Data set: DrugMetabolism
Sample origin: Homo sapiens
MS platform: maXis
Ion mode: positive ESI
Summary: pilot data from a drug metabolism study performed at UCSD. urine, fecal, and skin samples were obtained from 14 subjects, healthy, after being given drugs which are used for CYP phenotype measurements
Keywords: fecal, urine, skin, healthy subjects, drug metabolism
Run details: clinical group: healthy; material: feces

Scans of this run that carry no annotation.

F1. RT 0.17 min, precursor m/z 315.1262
84.955   0.03
105.030   0.11
133.098   0.04
149.032   0.04
149.057   1.00
150.062   0.21
170.965   0.04
230.883   0.03
230.953   0.03
284.885   0.05

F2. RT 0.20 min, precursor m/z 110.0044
77.992   0.15
82.008   0.35
86.021   0.15
86.988   1.00
96.077   0.12
100.020   0.69
105.000   0.62
105.999   0.08
110.005   0.51

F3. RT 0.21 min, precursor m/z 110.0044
82.008   0.70
84.013   0.09
86.987   0.50
96.985   0.35
97.985   0.10
100.022   0.70
104.998   0.55
110.004   1.00

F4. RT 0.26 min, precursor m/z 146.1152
84.041   0.15
84.955   0.03
85.024   0.03
87.040   0.07
100.071   0.04
102.051   0.03
129.105   0.04
130.048   0.19
130.083   0.03
146.114   1.00

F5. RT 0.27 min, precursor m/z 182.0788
100.949   0.08
123.040   0.30
127.033   0.09
136.072   1.00
137.079   0.23
149.077   0.10
157.976   0.08
159.967   0.15
165.054   0.93
182.082   0.81

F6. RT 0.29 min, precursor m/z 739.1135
100.072   0.13
101.053   0.16
118.082   1.00
203.055   0.11
292.881   0.11
353.116   0.11
388.882   0.08
480.139   0.08
622.035   0.75
623.044   0.10

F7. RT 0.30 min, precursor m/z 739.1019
101.054   0.14
118.082   1.00
183.101   0.10
183.992   0.10
337.033   0.09
416.046   0.12
441.428   0.09
556.487   0.17
622.025   0.90
623.036   0.12

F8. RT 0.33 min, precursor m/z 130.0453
84.040   0.35
84.074   0.04
84.946   0.04
85.041   0.05
112.076   0.03
118.006   0.02
119.014   0.02
128.018   0.02
130.046   1.00

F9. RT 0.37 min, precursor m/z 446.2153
86.090   0.11
132.099   1.00
133.102   0.19
149.057   0.27
182.075   0.10
183.084   0.07
228.913   0.07
315.111   0.12
327.053   0.07
390.980   0.07

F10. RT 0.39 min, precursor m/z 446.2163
86.092   0.20
132.099   1.00
133.105   0.06
136.071   0.06
149.057   0.16
175.104   0.04
202.045   0.04
386.976   0.04
403.061   0.05
406.914   0.05

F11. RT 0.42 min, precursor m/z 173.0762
84.955   0.12
101.102   0.05
125.972   0.10
128.949   0.05
131.997   0.11
133.011   0.05
140.945   0.06
144.036   0.10
150.015   0.16
173.076   1.00

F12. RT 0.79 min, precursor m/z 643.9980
90.974   0.57
337.107   1.00
408.876   0.50
455.016   0.35
470.036   0.43
480.383   0.67
501.011   0.65
501.991   0.59
567.708   0.46
630.886   0.39

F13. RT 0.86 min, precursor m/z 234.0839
107.037   0.71
113.956   0.68
149.977   0.68
165.057   1.00
191.937   0.94
193.935   0.62
212.963   0.79

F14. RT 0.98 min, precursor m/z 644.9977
149.057   1.00
271.052   0.52
308.998   0.58
336.144   0.58
476.007   0.58
491.525   0.55
507.899   0.55
517.864   0.78
529.796   0.52
537.489   0.55

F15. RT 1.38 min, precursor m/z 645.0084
224.073   0.32
307.821   0.43
337.100   0.68
361.955   0.35
373.956   0.26
450.780   0.37
546.001   0.34
574.253   0.31
593.128   0.38
645.016   1.00

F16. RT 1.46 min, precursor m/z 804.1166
111.051   0.03
183.097   1.00
184.100   0.11
488.923   0.03
530.708   0.03
590.462   0.03
603.845   0.03
644.007   0.10
683.250   0.03
705.990   0.04

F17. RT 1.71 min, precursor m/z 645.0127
149.054   0.21
296.127   0.30
388.871   0.21
464.836   0.22
498.880   0.23
544.033   0.22
558.944   0.21
597.225   0.18
603.007   0.21
645.021   1.00

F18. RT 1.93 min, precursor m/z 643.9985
163.077   0.88
181.089   0.62
337.105   0.62
344.112   0.62
461.061   0.71
508.032   0.76
540.997   0.79
561.421   0.68
581.874   0.82
606.803   1.00

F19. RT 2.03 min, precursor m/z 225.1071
149.985   0.12
164.027   0.10
172.938   0.06
184.954   0.07
191.138   0.08
200.971   0.11
202.001   0.07
204.934   0.05
207.129   0.10
225.109   1.00

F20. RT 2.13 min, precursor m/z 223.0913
105.034   0.15
131.043   0.13
151.005   0.06
159.966   0.07
170.961   0.07
204.035   0.09
207.095   0.07
207.140   0.07
216.960   0.06
223.090   1.00

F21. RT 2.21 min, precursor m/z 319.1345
99.041   0.07
188.933   0.08
201.135   0.16
225.075   0.07
245.062   0.09
261.135   0.09
274.124   0.09
277.964   0.09
317.125   0.16
319.136   1.00

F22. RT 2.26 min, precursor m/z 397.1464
115.949   0.09
136.058   0.09
154.052   0.08
191.057   0.12
236.910   0.11
297.107   0.08
300.120   0.12
325.967   0.10
337.108   0.24
397.148   1.00

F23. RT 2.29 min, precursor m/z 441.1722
171.003   0.07
215.136   0.07
216.136   0.06
261.064   0.07
282.040   0.10
315.692   0.08
379.191   0.08
392.034   0.10
394.652   0.07
441.173   1.00

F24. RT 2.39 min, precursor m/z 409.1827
199.056   0.05
225.038   0.06
233.074   0.09
261.061   0.07
361.977   0.05
371.079   0.05
391.682   0.05
407.075   0.05
407.188   0.63
409.184   1.00

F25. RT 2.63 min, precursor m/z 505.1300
134.107   0.08
183.137   0.08
243.130   0.11
249.121   0.09
261.105   0.12
267.147   0.09
358.695   0.12
454.549   0.09
481.506   0.08
505.133   1.00

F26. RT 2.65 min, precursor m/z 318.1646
149.060   0.17
159.097   0.19
221.149   0.10
240.973   0.13
247.091   0.11
261.045   0.11
301.700   0.12
302.177   0.11
316.215   0.13
318.165   1.00

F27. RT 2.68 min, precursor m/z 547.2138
225.099   0.08
231.079   0.07
337.103   0.43
342.135   0.09
414.252   0.07
416.079   0.09
434.862   0.06
544.211   0.09
545.211   0.22
547.218   1.00

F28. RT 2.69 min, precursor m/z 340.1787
166.082   0.06
191.059   0.07
219.105   0.07
245.048   0.07
279.172   0.07
296.804   0.06
324.145   0.08
338.110   0.90
338.160   0.07
340.176   1.00

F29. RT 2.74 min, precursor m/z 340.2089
124.078   0.06
133.077   0.16
147.111   0.09
198.909   0.06
270.009   0.06
287.123   0.08
291.110   0.06
311.107   0.07
322.188   0.07
338.108   1.00

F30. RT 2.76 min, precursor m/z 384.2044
133.084   0.04
166.083   0.02
177.107   0.02
188.104   0.04
197.104   0.04
277.085   0.03
366.038   0.03
373.695   0.03
381.693   0.05
384.203   1.00

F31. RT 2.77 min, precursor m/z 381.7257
133.079   0.45
166.090   1.00
177.113   0.54
210.109   0.68
232.131   0.94
255.137   0.48
284.927   0.46
309.161   0.51
332.883   0.49
359.181   0.57

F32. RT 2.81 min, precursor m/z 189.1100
97.096   0.23
107.083   0.15
111.077   0.05
125.093   0.52
126.110   0.06
135.074   0.05
143.105   0.04
171.102   0.69
172.101   0.12
189.109   1.00

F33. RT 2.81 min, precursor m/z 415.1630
89.055   0.09
133.082   0.06
155.099   0.13
177.108   0.15
209.043   0.08
227.061   0.16
245.068   0.35
263.079   0.38
264.083   0.08
415.163   1.00

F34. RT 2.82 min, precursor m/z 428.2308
89.056   0.07
131.065   0.04
133.083   0.04
144.073   0.08
166.084   0.03
188.104   0.04
233.066   0.04
264.076   0.03
417.751   0.06
428.229   1.00

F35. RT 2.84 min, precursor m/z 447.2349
89.055   0.24
177.114   0.24
188.101   0.41
189.036   0.18
210.108   0.39
221.137   0.20
254.119   0.31
439.259   0.35
439.763   0.39
447.230   1.00

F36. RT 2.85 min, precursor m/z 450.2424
107.066   0.07
122.062   0.06
133.079   0.08
144.078   0.05
155.096   0.07
177.111   0.20
232.145   0.08
439.736   0.06
447.738   0.09
450.245   1.00

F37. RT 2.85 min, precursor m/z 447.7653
90.057   0.83
133.084   0.90
144.071   1.00
177.116   0.69
243.110   0.52
292.091   0.52
297.069   0.52
301.115   0.67
321.242   0.52
410.236   0.62

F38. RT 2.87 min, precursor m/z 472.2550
144.075   0.07
158.089   0.04
166.091   0.06
174.068   0.03
211.076   0.04
232.129   0.11
461.265   0.05
469.248   0.05
469.760   0.07
472.257   1.00

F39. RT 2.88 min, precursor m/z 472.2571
133.084   0.27
146.094   0.13
177.106   0.14
186.115   0.10
221.131   0.15
461.260   0.21
461.776   0.16
469.246   0.17
469.269   0.14
472.257   1.00

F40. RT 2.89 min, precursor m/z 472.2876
89.055   0.99
124.077   0.33
133.084   1.00
134.086   0.21
155.096   0.24
177.112   0.99
199.120   0.20
221.133   0.29
461.261   0.33
469.253   0.31

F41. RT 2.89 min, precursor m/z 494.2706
89.054   0.05
153.055   0.06
188.107   0.06
232.134   0.05
254.144   0.05
483.284   0.07
491.262   0.12
491.767   0.10
492.767   0.05
494.270   1.00

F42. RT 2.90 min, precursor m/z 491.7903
89.055   0.65
133.081   1.00
166.085   0.43
168.107   0.34
177.108   0.58
188.104   0.54
254.135   0.81
353.092   0.32
354.920   0.32
483.285   0.48

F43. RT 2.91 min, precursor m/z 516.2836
133.084   0.10
144.074   0.10
209.149   0.06
211.166   0.07
232.129   0.07
254.142   0.08
505.292   0.05
513.279   0.05
514.285   0.07
516.284   1.00

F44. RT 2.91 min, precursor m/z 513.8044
123.079   0.58
124.074   0.97
144.074   0.99
166.082   1.00
187.117   0.72
188.101   0.79
211.170   0.97
395.044   0.63
505.295   0.79
505.799   0.96

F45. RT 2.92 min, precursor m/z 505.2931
89.055   0.18
133.083   0.24
249.039   0.13
267.052   0.22
285.065   0.20
295.048   1.00
296.050   0.20
298.031   0.12
313.061   0.64
459.135   0.30

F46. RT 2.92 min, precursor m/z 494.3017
89.053   0.20
249.040   0.23
267.051   0.76
283.081   0.26
285.019   0.35
285.059   0.34
301.096   0.52
302.097   0.18
303.030   1.00
459.132   0.29

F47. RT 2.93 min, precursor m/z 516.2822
89.055   0.18
133.083   0.16
155.097   0.14
199.123   0.19
211.166   0.32
211.198   0.12
283.023   0.16
302.988   0.14
393.251   0.12
516.285   1.00

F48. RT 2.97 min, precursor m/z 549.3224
133.080   0.07
144.075   0.06
153.091   0.03
233.076   0.11
337.055   0.03
337.106   1.00
338.114   0.19
340.132   0.03
450.091   0.03
538.339   0.03

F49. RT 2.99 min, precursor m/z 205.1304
163.001   0.03
172.052   0.04
178.120   0.24
179.117   0.07
181.086   0.04
195.172   0.03
196.072   0.04
196.116   0.03
196.970   0.05
205.128   1.00

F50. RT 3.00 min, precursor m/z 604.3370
89.053   0.13
133.080   0.24
146.091   0.10
166.086   0.15
177.113   0.12
337.102   0.10
536.703   0.13
601.859   0.10
602.364   0.21
604.335   1.00

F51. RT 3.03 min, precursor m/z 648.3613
298.141   0.05
333.166   0.06
337.105   1.00
389.084   0.06
443.201   0.06
530.136   0.05
645.350   0.07
645.879   0.07
646.386   0.08
648.365   0.44

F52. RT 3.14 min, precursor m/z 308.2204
105.026   0.19
146.950   0.20
179.033   0.19
191.094   0.22
201.014   0.36
272.212   0.23
275.149   0.25
290.208   1.00
291.215   0.17
292.224   0.27

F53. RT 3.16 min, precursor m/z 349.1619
151.093   0.11
161.139   0.08
260.134   0.12
265.086   0.08
285.083   0.10
292.163   0.09
335.044   0.08
347.131   0.08
347.194   0.13
349.160   1.00

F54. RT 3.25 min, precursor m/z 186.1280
83.081   0.05
127.090   0.14
128.948   0.07
143.083   0.06
145.102   0.26
163.070   0.07
163.112   1.00
181.121   0.24
182.125   0.13
186.131   0.20

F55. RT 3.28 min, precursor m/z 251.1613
109.105   0.81
160.988   0.63
166.921   0.88
175.076   0.78
191.020   1.00
198.955   0.69
209.065   0.88
232.984   0.75
241.078   0.66
249.143   0.88

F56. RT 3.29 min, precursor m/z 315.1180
105.030   0.04
148.934   0.03
149.057   1.00
150.060   0.21
154.037   0.04
187.102   0.04
197.043   0.03
212.202   0.21
212.959   0.04
214.139   0.04

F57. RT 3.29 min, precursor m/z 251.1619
159.074   0.07
189.092   0.10
191.055   0.09
199.102   0.07
206.194   0.08
220.106   0.05
231.008   0.08
233.143   0.05
248.011   0.06
251.159   1.00

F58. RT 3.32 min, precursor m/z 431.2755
95.054   0.10
158.091   0.12
181.120   0.10
193.166   0.15
348.144   0.10
375.957   0.11
385.012   0.17
407.049   0.13
429.155   0.13
431.276   1.00

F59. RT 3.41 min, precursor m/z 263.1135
119.980   0.03
121.057   0.04
129.054   0.03
130.085   0.04
163.958   0.03
203.108   0.04
219.049   0.03
230.085   0.04
261.109   1.00
263.114   0.32

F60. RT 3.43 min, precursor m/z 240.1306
105.030   0.21
106.031   0.02
117.088   0.11
118.089   0.01
123.039   0.03
163.072   1.00
164.075   0.09
229.102   0.02
